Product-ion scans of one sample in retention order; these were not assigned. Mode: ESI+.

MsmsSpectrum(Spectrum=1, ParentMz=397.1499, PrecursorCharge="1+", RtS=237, mz=[215.1071,227.1068,241.1226,245.1169,255.1018,259.0965,269.1175,273.1129,287.1284,297.1126,301.1083,315.1234,333.0980,333.1344,343.1185,351.1469,361.1299,379.1443], i=[36,46,37,39,42,37,48,49,59,46,35,83,39,84,44,46,85,100])

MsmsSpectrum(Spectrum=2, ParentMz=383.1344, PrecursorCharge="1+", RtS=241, mz=[173.0961,215.1069,217.0860,227.1072,229.1222,231.1015,245.1170,259.0968,273.1126,301.1076,301.1436,319.1187,337.1304,347.1136,347.1508,365.1264,365.1672,383.1374], i=[41,50,41,43,41,55,41,55,73,77,49,100,65,76,51,97,53,54])

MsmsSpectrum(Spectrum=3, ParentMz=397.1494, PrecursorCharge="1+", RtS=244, mz=[213.0913,227.1068,229.1225,241.1228,245.1171,255.1022,269.1174,273.1128,287.1282,297.1126,315.1233,319.1199,333.1346,343.1174,351.1466,361.1296,379.1426,397.1551], i=[41,43,40,41,42,39,49,49,63,37,83,45,89,47,57,80,100,67])

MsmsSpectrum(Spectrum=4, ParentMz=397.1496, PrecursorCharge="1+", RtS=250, mz=[173.0965,201.0908,213.0915,227.1073,241.1226,245.1164,255.1019,269.1173,273.1129,287.1281,291.1274,315.1231,333.1341,343.1179,351.1457,361.1296,379.1407,397.1549], i=[36,38,37,46,37,39,38,49,49,59,37,81,82,35,50,89,100,80])

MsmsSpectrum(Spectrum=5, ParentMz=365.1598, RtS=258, mz=[105.0699,199.1118,227.1070,241.1223,255.1382,259.1318,273.1138,283.1332,301.1087,301.1446,319.1196,319.1574,321.2085,329.1400,333.1074,333.1444,347.1175,347.1549], i=[57,41,53,50,51,43,54,57,74,82,59,51,79,67,46,58,100,100])

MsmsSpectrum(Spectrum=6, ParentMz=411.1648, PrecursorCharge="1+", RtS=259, mz=[109.0648,215.1066,227.1072,241.1228,257.1175,269.1174,283.1331,287.1280,301.1075,301.1436,311.1277,329.1389,347.1127,347.1504,357.1334,375.1453,393.1195,393.1587], i=[42,44,51,49,44,43,55,52,51,65,47,91,79,79,57,92,55,100])

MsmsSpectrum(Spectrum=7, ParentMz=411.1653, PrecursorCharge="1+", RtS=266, mz=[201.0911,215.1069,227.1069,241.1227,269.1174,273.1127,283.1329,287.1282,301.1439,311.1278,329.1388,347.1128,347.1503,357.1335,375.1454,393.1190,393.1578,411.1698], i=[47,49,49,54,50,50,49,56,62,49,97,63,100,60,95,56,97,81])

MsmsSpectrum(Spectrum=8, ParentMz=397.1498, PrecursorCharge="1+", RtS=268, mz=[215.1071,227.1074,231.1017,241.1225,245.1171,255.1020,269.1173,273.1124,287.1282,301.1079,315.1229,319.1194,333.1347,351.1458,361.1292,361.1661,379.1377,397.1534], i=[48,54,46,50,49,43,55,65,68,47,88,45,96,62,91,43,100,84])

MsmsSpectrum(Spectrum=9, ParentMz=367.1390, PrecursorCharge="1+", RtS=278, mz=[187.1118,215.1069,229.1221,243.1015,257.1177,275.1284,285.1127,285.1487,289.1089,303.1237,303.1598,321.1346,331.1182,331.1549,335.1228,349.1300,349.1684,367.1426], i=[41,60,48,50,68,54,64,49,42,100,53,67,69,59,41,99,65,85])

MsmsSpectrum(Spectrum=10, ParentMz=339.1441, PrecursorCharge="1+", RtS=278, mz=[127.0754,145.1013,173.0963,187.1119,201.0911,215.1069,229.1225,233.1169,243.1015,247.1335,257.1176,261.1102,275.1284,293.1396,303.1235,303.1596,321.1361,339.1490], i=[46,44,58,54,42,68,64,60,42,49,62,48,100,54,83,40,100,94])

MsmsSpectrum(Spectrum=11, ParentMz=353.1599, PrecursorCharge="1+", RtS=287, mz=[173.0961,187.1118,201.0909,215.1067,229.1224,243.1019,243.1384,261.1130,271.1331,275.1288,289.1080,289.1437,307.1183,307.1548,317.1392,335.1134,335.1513,353.1644], i=[42,42,43,55,52,47,61,47,71,39,59,95,47,42,93,61,100,87])

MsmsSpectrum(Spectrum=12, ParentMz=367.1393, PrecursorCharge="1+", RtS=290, mz=[173.0962,215.1073,229.1223,243.1020,257.1179,261.1131,275.1286,285.1127,285.1491,289.1085,303.1235,303.1597,321.1343,331.1178,331.1552,349.1294,349.1683,367.1415], i=[43,58,61,47,62,48,57,57,57,43,93,64,61,60,70,100,67,84])

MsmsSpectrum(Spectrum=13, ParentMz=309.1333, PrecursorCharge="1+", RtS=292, mz=[109.0650,145.1014,157.1012,159.1170,161.0963,171.1170,175.1119,185.0960,189.0910,199.1120,203.1064,217.1221,231.1007,245.1178,263.1297,273.1131,291.1256,291.1626], i=[37,37,42,47,52,38,42,39,48,39,73,68,50,100,71,52,91,37])

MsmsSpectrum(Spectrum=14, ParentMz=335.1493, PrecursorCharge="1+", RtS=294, mz=[157.1015,164.0708,171.1170,173.0964,183.1170,211.1119,215.1064,229.1221,243.1024,243.1384,257.1159,271.1336,289.1449,299.1288,303.1335,317.1045,317.1420,317.1801], i=[46,64,38,38,39,44,45,69,39,69,42,93,82,53,49,40,100,40])

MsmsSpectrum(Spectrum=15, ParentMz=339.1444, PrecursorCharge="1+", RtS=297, mz=[145.1013,159.1170,173.0964,187.1119,191.1067,215.1070,229.1227,233.1169,247.1334,257.1176,261.1131,261.1492,275.1283,293.1391,303.1231,303.1598,321.1346,339.1475], i=[41,40,50,51,41,58,69,47,59,66,47,61,93,69,70,82,100,90])

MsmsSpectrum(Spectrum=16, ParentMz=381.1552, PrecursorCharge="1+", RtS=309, mz=[173.0963,215.1071,229.1221,243.1382,257.1178,271.1336,289.1443,299.1286,299.1647,303.1246,317.1393,335.1500,345.1338,345.1708,349.0953,349.1384,363.1459,381.1583], i=[38,43,49,38,44,61,48,61,38,48,93,60,80,42,62,39,100,79])

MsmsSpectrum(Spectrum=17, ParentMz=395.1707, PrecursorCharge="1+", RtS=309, mz=[173.0964,215.1069,229.1223,243.1380,257.1172,271.1335,285.1492,299.1284,313.1441,317.1400,331.1188,331.1549,349.1285,349.1663,359.1501,377.1225,377.1617,395.1733], i=[36,36,40,37,36,53,62,40,74,44,44,92,37,43,87,43,100,97])

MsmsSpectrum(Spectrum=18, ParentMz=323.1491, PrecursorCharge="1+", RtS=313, mz=[157.1014,159.1170,171.1170,175.1118,199.1120,203.1066,213.1276,217.1223,231.1379,241.1227,245.1170,259.1333,277.1442,287.1284,287.1645,305.1397,305.1759,323.1515], i=[41,40,44,39,42,45,39,62,55,41,47,92,57,57,41,96,51,100])

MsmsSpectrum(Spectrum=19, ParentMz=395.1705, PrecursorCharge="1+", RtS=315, mz=[215.1071,229.1227,243.1383,257.1177,271.1331,285.1492,289.1438,303.1240,313.1438,317.1399,331.1184,331.1549,341.1387,349.1664,359.1499,377.1225,377.1613,395.1738], i=[38,36,40,40,51,56,36,37,75,46,35,93,37,43,80,36,100,78])

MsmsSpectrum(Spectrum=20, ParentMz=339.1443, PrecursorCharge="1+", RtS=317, mz=[109.0650,141.0913,173.0965,187.1120,201.0912,215.1071,229.1227,233.1173,247.1327,257.1177,261.1130,275.1284,293.1383,303.1231,303.1596,321.1348,321.1715,339.1467], i=[48,50,52,56,47,66,65,59,54,58,55,100,73,62,56,98,44,87])

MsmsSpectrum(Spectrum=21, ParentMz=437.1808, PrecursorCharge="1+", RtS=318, mz=[89.0599,95.0492,107.0856,109.0649,227.1070,253.1237,267.1385,295.1335,309.1490,313.1441,327.1595,355.1548,373.1658,383.1475,391.1808,401.1596,419.1748,437.1836], i=[42,35,36,36,38,37,39,35,41,43,47,65,67,39,42,61,79,100])

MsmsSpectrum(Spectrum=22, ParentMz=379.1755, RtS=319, mz=[199.1118,213.1272,241.1228,255.1386,269.1178,269.1538,283.1333,287.1286,297.1491,301.1444,315.1235,315.1600,333.1341,333.1714,343.1553,361.1291,361.1665,379.1793], i=[35,35,41,39,34,43,33,44,52,38,58,72,54,36,62,59,79,100])

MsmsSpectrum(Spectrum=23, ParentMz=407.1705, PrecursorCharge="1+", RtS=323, mz=[93.0701,109.0648,157.1014,173.0962,241.1224,255.1385,283.1333,297.1490,301.1444,315.1601,325.1438,329.1398,343.1549,347.1509,361.1661,371.1498,389.1619,407.1712], i=[30,33,32,30,36,31,41,45,35,38,49,38,80,30,51,59,89,100])

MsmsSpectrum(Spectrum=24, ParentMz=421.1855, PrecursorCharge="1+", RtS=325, mz=[109.0648,135.0805,161.0962,241.1224,283.1334,297.1489,311.1643,315.1601,339.1599,343.1558,357.1330,357.1705,367.1542,375.1857,385.1662,403.1381,403.1778,421.1909], i=[31,26,27,27,31,31,32,26,41,26,30,54,25,25,53,28,70,100])

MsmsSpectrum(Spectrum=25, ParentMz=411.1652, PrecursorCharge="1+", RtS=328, mz=[109.0649,173.0963,241.1225,259.1323,269.1176,283.1330,287.1281,301.1439,305.1386,315.1231,329.1386,333.1338,347.1496,357.1331,365.1609,375.1440,393.1516,411.1619], i=[53,49,55,46,57,49,66,72,46,54,79,66,100,45,62,89,93,67])

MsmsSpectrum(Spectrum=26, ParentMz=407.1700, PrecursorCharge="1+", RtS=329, mz=[93.0700,173.0962,241.1225,255.1384,269.1176,269.1536,283.1333,297.1490,301.1439,315.1598,325.1439,329.1392,343.1548,361.1657,371.1494,375.1440,389.1612,407.1704], i=[24,25,25,34,26,25,31,38,26,33,40,30,56,40,49,30,68,100])

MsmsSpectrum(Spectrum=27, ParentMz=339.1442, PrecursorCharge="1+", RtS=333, mz=[164.0706,173.0962,182.0813,187.1120,215.1069,229.1226,233.1173,247.1329,257.1155,261.1105,275.1260,275.1618,293.1367,303.1205,303.1569,321.1309,321.1680,339.1406], i=[69,46,53,43,54,52,50,40,42,50,78,42,54,54,52,83,47,100])

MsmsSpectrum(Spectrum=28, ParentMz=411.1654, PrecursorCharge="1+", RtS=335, mz=[109.0648,173.0960,187.1118,227.1077,241.1226,245.1176,269.1175,287.1281,301.1439,315.1228,329.1383,329.1751,333.1338,347.1497,365.1601,375.1443,393.1496,411.1607], i=[49,49,52,51,60,49,51,75,62,65,80,53,65,100,61,92,98,84])

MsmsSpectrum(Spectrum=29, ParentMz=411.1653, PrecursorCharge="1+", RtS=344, mz=[109.0650,154.1229,214.1441,231.1706,241.1233,269.1175,287.1281,299.2331,301.1437,329.1382,333.1336,347.1492,365.1602,367.2957,375.1436,375.1816,393.1497,411.1596], i=[44,56,100,91,44,46,49,45,57,68,55,70,49,100,52,44,65,62])

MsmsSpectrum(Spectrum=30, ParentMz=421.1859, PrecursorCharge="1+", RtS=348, mz=[93.0700,95.0492,107.0857,109.0649,135.0805,157.1011,225.1280,283.1336,297.1490,311.1649,329.1757,339.1594,343.1551,357.1703,375.1844,385.1656,403.1779,421.1894], i=[24,25,27,30,25,27,24,24,36,27,26,46,28,57,31,47,59,100])

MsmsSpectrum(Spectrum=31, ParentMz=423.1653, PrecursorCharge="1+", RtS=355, mz=[83.0493,95.0492,107.0858,109.0649,119.0857,157.1014,253.1237,299.1284,313.1441,341.1756,345.1335,359.1494,359.1869,377.1579,387.1857,405.1472,405.2028,423.1594], i=[42,46,45,49,39,41,39,48,41,57,47,67,55,44,57,72,57,100])

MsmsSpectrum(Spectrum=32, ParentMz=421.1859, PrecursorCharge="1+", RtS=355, mz=[107.0856,109.0649,173.0963,241.1226,255.1379,269.1542,283.1335,297.1492,311.1646,315.1600,329.1757,339.1596,343.1205,357.1702,375.1830,385.1656,403.1794,421.1898], i=[26,27,25,25,25,27,25,29,29,30,28,40,36,43,33,44,65,100])

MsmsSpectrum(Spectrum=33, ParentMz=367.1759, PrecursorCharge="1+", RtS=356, mz=[114.0915,131.1180,173.0964,187.1120,215.1071,229.1226,243.1383,257.1556,271.1349,285.1508,289.1459,303.1255,303.1617,321.1725,331.1565,349.1295,349.1685,367.1797], i=[72,81,45,47,55,62,59,56,42,66,58,55,96,52,88,53,100,73])

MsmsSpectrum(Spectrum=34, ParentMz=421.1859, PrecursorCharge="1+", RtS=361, mz=[109.0651,119.0858,135.0808,157.1016,163.1120,255.1382,269.1176,269.1539,297.1492,311.1649,329.1755,339.1597,343.1552,357.1704,375.1819,385.1649,403.1773,421.1890], i=[26,28,28,26,25,25,24,26,30,32,28,39,30,44,34,40,65,100])

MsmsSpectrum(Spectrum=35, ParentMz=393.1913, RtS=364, mz=[157.1015,199.1118,241.1227,255.1386,269.1174,269.1539,283.1332,283.1694,301.1439,311.1643,329.1385,329.1754,347.1489,357.1328,357.1703,375.1436,375.1822,393.1954], i=[39,39,47,42,45,43,45,40,52,56,62,72,52,45,63,74,79,100])

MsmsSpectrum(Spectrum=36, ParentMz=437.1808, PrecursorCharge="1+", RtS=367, mz=[83.0494,109.0650,119.0857,123.0806,135.0805,225.1284,267.1381,313.1441,327.1597,355.1538,355.1914,359.1499,373.1639,391.1762,401.1543,419.1639,419.2126,437.1772], i=[40,53,43,46,41,40,40,51,49,48,45,49,71,42,60,66,44,100])

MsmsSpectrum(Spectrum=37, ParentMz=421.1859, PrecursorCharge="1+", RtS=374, mz=[93.0700,107.0857,109.0648,119.0858,135.0806,173.0961,217.1784,241.1229,297.1488,311.1645,329.1757,339.1594,343.1553,357.1701,375.1824,385.1626,403.1762,421.1899], i=[23,23,22,26,22,25,23,21,25,27,23,30,26,50,27,40,52,100])

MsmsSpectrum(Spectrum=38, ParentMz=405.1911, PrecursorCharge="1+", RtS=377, mz=[109.0650,157.1014,173.0962,267.1390,295.1341,295.1703,299.1653,313.1449,313.1814,323.1655,341.1391,341.1765,359.1497,359.1873,369.1717,387.1436,387.1829,405.1943], i=[26,28,27,29,26,28,29,28,27,35,28,57,28,38,48,32,69,100])

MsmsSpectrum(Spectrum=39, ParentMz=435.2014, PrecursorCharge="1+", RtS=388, mz=[93.0700,95.0493,107.0856,109.0650,119.0855,121.0649,121.1013,123.0806,135.0807,145.1016,157.1014,161.0964,311.1646,353.1748,371.1863,399.1818,417.1956,435.2056], i=[33,46,39,33,40,35,32,32,36,40,34,34,34,36,50,57,59,100])

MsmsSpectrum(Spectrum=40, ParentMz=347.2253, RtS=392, mz=[81.0701,83.0857,93.0700,95.0856,97.1013,105.0700,107.0856,109.1013,119.0856,133.1013,145.1038,189.1639,283.1695,301.1440,301.1803,329.1389,329.1755,347.2258], i=[9,7,6,11,9,7,6,9,12,6,8,9,6,6,6,7,11,100])

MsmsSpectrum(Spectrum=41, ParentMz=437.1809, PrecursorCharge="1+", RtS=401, mz=[93.0700,95.0492,107.0858,109.0651,119.0856,133.1014,135.0806,149.0963,157.1014,161.0963,313.1443,355.1915,373.1638,373.2025,401.2014,419.1602,419.2188,437.1762], i=[52,47,46,38,42,38,43,37,37,36,42,41,43,38,54,46,38,100])

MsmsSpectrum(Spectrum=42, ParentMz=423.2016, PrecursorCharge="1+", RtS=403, mz=[93.0699,95.0855,107.0856,109.0649,119.0855,123.0803,133.1014,171.1168,173.0961,203.1067,299.1646,313.1800,341.1753,345.1695,359.1859,387.1811,405.1946,423.2061], i=[54,53,67,70,57,55,57,59,54,61,60,64,88,62,75,88,90,100])

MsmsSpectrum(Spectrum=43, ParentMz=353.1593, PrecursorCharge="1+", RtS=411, mz=[107.0855,145.1012,157.1012,159.1169,187.1120,215.1072,229.1225,247.1325,271.1692,275.1280,289.1435,289.1797,307.1543,317.1379,317.1751,335.1490,335.1852,353.1568], i=[62,64,61,74,79,65,77,66,79,89,92,84,76,70,88,93,91,100])

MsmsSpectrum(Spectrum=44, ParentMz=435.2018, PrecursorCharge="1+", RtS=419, mz=[93.0700,95.0855,105.0700,107.0856,109.0650,119.0857,121.1012,123.0806,133.1012,135.0803,157.1013,171.1165,311.1646,339.1590,371.1863,399.1789,417.1900,435.2051], i=[33,36,33,41,36,37,31,32,32,32,32,32,31,32,50,43,69,100])

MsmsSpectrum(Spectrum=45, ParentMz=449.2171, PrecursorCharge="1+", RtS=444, mz=[93.0701,95.0856,105.0700,107.0855,109.0650,109.1014,119.0857,121.1013,123.0805,133.1013,145.1013,151.0755,157.1014,159.1173,367.1910,385.2025,413.1908,431.2092], i=[81,72,75,99,79,70,94,85,75,87,87,70,71,70,70,85,98,100])

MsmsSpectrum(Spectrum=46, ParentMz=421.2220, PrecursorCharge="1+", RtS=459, mz=[81.0701,93.0700,95.0492,105.0700,107.0857,109.0650,119.0859,121.1013,133.1014,135.0805,145.1013,161.0963,171.1168,357.2080,385.2054,403.1660,403.2193,421.2279], i=[13,13,13,11,16,13,15,13,12,13,12,12,11,12,12,15,16,100])

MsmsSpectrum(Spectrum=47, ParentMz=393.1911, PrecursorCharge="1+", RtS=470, mz=[93.0700,95.0856,105.0700,107.0857,109.0650,109.1013,119.0857,121.1014,133.1013,159.1172,187.1120,269.1540,283.1697,315.1597,329.1749,357.1693,375.1789,393.1871], i=[47,54,46,60,49,48,60,48,52,58,48,64,47,67,80,61,100,100])

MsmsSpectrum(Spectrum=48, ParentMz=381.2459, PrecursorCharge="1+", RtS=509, mz=[81.0702,93.0701,95.0856,105.0700,107.0857,109.0650,119.0858,121.0649,121.1014,123.0803,133.1014,145.1013,157.1012,159.1169,161.0963,171.1169,177.1278,381.2471], i=[19,19,16,14,12,12,15,11,17,10,17,10,11,13,11,11,12,100])

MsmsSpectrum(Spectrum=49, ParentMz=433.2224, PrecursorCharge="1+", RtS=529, mz=[81.0701,93.0700,95.0857,105.0700,107.0858,109.1013,119.0856,121.1012,123.0803,133.1012,135.0805,145.1015,147.1170,157.1013,159.1168,187.1123,415.2057,433.2281], i=[34,28,40,32,37,37,38,39,29,31,32,38,28,32,31,28,40,100])

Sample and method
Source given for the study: environmental samples
Mass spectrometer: Q Exactive
Run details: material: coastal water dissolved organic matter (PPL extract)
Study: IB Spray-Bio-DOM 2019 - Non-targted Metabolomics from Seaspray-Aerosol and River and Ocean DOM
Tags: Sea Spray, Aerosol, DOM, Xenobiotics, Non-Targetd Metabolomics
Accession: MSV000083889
